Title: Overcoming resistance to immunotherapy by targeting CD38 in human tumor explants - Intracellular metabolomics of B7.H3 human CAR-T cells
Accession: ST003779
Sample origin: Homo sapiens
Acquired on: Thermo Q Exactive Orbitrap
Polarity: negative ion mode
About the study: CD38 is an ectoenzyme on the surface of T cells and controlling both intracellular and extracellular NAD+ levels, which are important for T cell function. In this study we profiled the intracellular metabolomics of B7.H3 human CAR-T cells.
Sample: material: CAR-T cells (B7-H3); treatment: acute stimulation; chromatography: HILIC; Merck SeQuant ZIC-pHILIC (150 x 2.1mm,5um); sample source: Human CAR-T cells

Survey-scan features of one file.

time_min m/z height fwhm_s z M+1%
17.91 85.752 3.0e5 15 - -
17.91 146.979 2.2e5 9 - -
17.93 845.226 1.2e6 12 2 59
17.93 190.943 1.0e6 22 - -
17.93 334.916 1.0e6 17 - -
17.93 931.024 8.0e5 9 - -
17.93 984.175 6.1e5 15 - -
17.93 79.864 6.0e5 15 - -
17.93 417.861 4.6e5 18 - -
17.93 84.990 2.7e5 17 - -
17.95 601.804 1.0e6 15 - -
17.95 167.960 8.8e5 21 - -
17.95 185.971 7.4e5 22 - -
17.95 228.916 7.2e5 28 - -
17.95 909.034 6.4e5 16 - -
17.95 732.427 5.9e5 16 - -
17.95 168.961 4.8e5 28 - -
17.95 211.952 4.3e5 12 - -
17.95 434.855 2.9e5 13 - -
17.97 124.001 1.5e6 21 - -
17.97 294.920 1.3e6 24 - -
17.97 171.960 9.8e5 21 - -
17.97 951.191 7.1e5 18 - -
17.97 185.975 5.3e5 17 - -
17.97 845.394 4.5e5 8 - -
17.97 373.884 3.5e5 10 - -
17.97 482.870 2.3e5 9 - -
17.99 286.890 5.1e5 24 - -
17.99 874.048 3.5e5 6 - -
17.99 187.959 3.3e5 8 - -
18.01 162.950 7.8e5 21 - -
18.01 273.924 3.2e5 22 - -
18.01 141.981 2.5e5 8 - -
18.03 306.921 3.9e5 16 - -
18.03 228.841 2.2e5 9 - -
18.05 84.009 1.0e6 5 - -
18.05 98.024 9.7e5 8 - -
18.05 75.009 5.6e5 9 - -
18.06 808.061 3.7e5 12 - -
18.06 122.972 3.6e5 10 - -
18.06 438.864 2.2e5 10 - -
18.08 228.946 3.7e5 7 - -
18.10 852.714 3.7e5 8 - -
18.10 162.983 2.3e5 7 - -
18.10 621.286 1.7e5 8 2 73
18.12 832.713 3.3e5 13 - -
18.12 794.730 2.5e5 6 - -
18.12 900.694 2.1e5 7 - -
18.12 534.814 1.7e5 7 - -
18.14 724.087 3.0e5 6 - -
18.14 587.796 2.8e5 13 - -
18.14 759.410 2.7e5 7 - -
18.14 830.051 2.4e5 8 - -
18.14 688.766 2.4e5 7 - -
18.14 668.763 2.2e5 12 - -
18.14 376.370 2.1e5 9 - -
18.16 138.941 1.5e6 6 - -
18.16 726.749 9.2e5 8 - -
18.16 620.784 8.7e5 10 1 15
18.16 746.745 8.6e5 7 - -
18.16 673.768 7.5e5 13 - -
18.16 799.728 5.9e5 7 1 22
18.16 567.801 5.6e5 9 - -
18.16 779.733 4.6e5 10 - -
18.16 461.836 3.3e5 13 - -
18.16 885.697 3.2e5 6 - -
18.16 938.676 3.1e5 7 - -
18.16 905.692 3.1e5 8 - -
18.16 342.883 3.0e5 13 - -
18.16 240.949 2.5e5 8 - -
18.16 500.823 2.5e5 13 - -
18.16 936.017 2.4e5 8 - -
18.16 949.347 2.2e5 7 - -
18.16 134.985 2.1e5 19 - -
18.18 628.771 1.4e6 10 1 12
18.18 562.798 1.0e6 10 - -
18.18 693.763 9.2e5 9 1 30
18.18 840.702 8.5e5 9 - -
18.18 640.780 8.0e5 10 - -
18.18 946.667 6.0e5 8 - -
18.18 787.719 3.4e5 6 - -
18.18 754.733 3.2e5 8 1 39
18.18 200.957 3.2e5 26 - -
18.18 870.699 2.5e5 5 - -
18.18 893.683 2.1e5 6 - -
18.18 924.682 1.9e5 7 - -
18.18 813.385 1.7e5 5 - -
18.20 734.736 7.4e5 8 1 20
18.20 701.750 5.5e5 6 1 34
18.20 681.755 5.4e5 7 - -
18.20 648.767 4.9e5 6 - -
18.20 807.715 3.0e5 7 - -
18.20 860.699 2.4e5 6 - -
18.20 409.356 2.3e5 12 - -
18.20 818.714 2.1e5 7 - -
18.20 356.374 1.6e5 8 - -
18.22 709.737 2.7e5 7 - -
18.22 962.641 2.6e5 8 - -
18.22 901.670 1.6e5 6 - -
18.24 284.898 9.1e5 13 - -
18.24 288.895 4.7e5 13 - -
18.24 578.772 4.4e5 11 - -
18.24 856.676 4.2e5 7 - -
18.24 689.741 3.4e5 8 - -
18.24 328.888 3.4e5 13 - -
18.24 656.754 3.2e5 7 1 34
18.24 636.758 3.0e5 8 1 37
18.24 595.784 3.0e5 8 - -
18.24 742.722 2.7e5 7 - -
18.24 575.788 2.4e5 9 - -
18.24 762.720 2.2e5 7 - -
18.24 803.692 2.0e5 6 1 32
18.24 795.706 1.9e5 8 - -
18.26 180.932 5.3e5 12 - -
18.26 363.859 5.1e5 10 1 29
18.26 750.712 4.3e5 7 - -
18.26 383.855 3.7e5 10 1 23
18.26 583.774 2.6e5 7 - -
18.26 469.823 2.5e5 8 - -
18.26 664.741 2.3e5 6 - -
18.26 611.760 2.3e5 7 - -
18.26 603.771 1.9e5 8 - -
18.28 472.807 9.8e5 13 - -
18.28 538.779 7.9e5 11 - -
18.28 644.745 5.8e5 11 1 21
18.28 222.923 4.1e5 14 - -
18.28 697.728 3.3e5 7 1 43
18.28 717.723 2.8e5 6 - -
18.28 161.957 2.6e5 12 - -
18.28 766.685 2.5e5 9 - -
18.28 184.929 2.4e5 16 - -
18.28 978.613 2.4e5 6 - -
18.28 872.651 2.3e5 7 - -
18.28 725.711 2.2e5 6 - -
18.28 477.810 2.1e5 8 - -
18.28 652.732 2.1e5 7 1 34
18.28 391.842 2.0e5 7 - -
18.28 516.797 1.6e5 11 - -
18.28 282.902 1.6e5 13 - -
18.30 200.941 1.4e6 16 - -
18.30 424.828 5.8e5 8 1 22
18.30 660.719 4.4e5 11 1 28
18.30 371.846 2.4e5 11 1 39
18.30 485.797 2.3e5 9 1 32
18.30 705.715 2.2e5 6 1 51
18.30 672.727 2.1e5 7 - -
18.30 888.623 2.1e5 9 - -
18.30 680.716 1.9e5 7 1 50
18.30 619.746 1.9e5 7 1 31
18.30 591.761 1.8e5 8 - -
18.30 474.806 1.7e5 12 - -
18.30 713.702 1.6e5 7 1 62
18.30 490.779 1.5e5 17 - -
18.32 156.952 7.9e5 16 - -
18.32 194.908 5.9e5 14 - -
18.32 488.781 5.3e5 15 - -
18.32 554.754 4.8e5 14 - -
18.32 141.973 3.0e5 18 - -
18.32 594.746 2.6e5 14 - -
18.32 599.749 1.7e5 7 1 55
18.32 668.705 1.6e5 9 1 48
18.32 627.733 1.6e5 6 1 54
18.32 607.736 1.6e5 11 - -
18.32 493.784 1.5e5 13 1 41
18.32 688.703 1.5e5 7 1 43
18.32 119.001 1.5e5 19 - -
18.34 384.815 2.1e5 18 - -
18.34 97.984 1.8e5 20 - -
18.34 615.725 1.6e5 9 1 52
18.36 676.694 2.8e5 13 1 34
18.36 440.802 2.6e5 13 1 33
18.36 344.823 2.4e5 13 - -
18.36 304.869 2.2e5 17 - -
18.36 782.659 1.8e5 9 - -
18.36 904.597 1.5e5 12 - -
18.37 448.789 1.1e6 14 1 9
18.37 198.905 6.8e5 15 - -
18.37 216.915 1.7e5 13 - -
18.39 342.825 1.1e6 14 - -
18.39 382.818 1.0e6 14 1 4
18.39 276.853 1.0e6 13 - -
18.39 236.861 9.8e5 12 - -
18.39 72.970 9.2e5 19 - -
18.39 504.755 3.6e5 12 - -
18.39 570.728 3.3e5 13 - -
18.39 154.915 3.0e5 14 - -
18.39 162.947 2.8e5 17 - -
18.39 278.851 2.2e5 12 - -
18.39 238.859 2.1e5 13 - -
18.39 692.668 1.7e5 10 1 30
18.39 320.843 1.6e5 15 - -
18.41 464.763 5.9e5 11 1 6
18.41 398.792 4.2e5 12 - -
18.41 358.799 3.5e5 13 - -
18.41 480.737 2.0e5 10 - -
18.43 586.702 1.7e5 11 - -
18.45 94.993 7.6e5 24 - -
18.68 94.993 8.3e5 13 - -
18.74 122.967 6.4e5 40 - -
18.82 294.903 5.9e5 53 - -
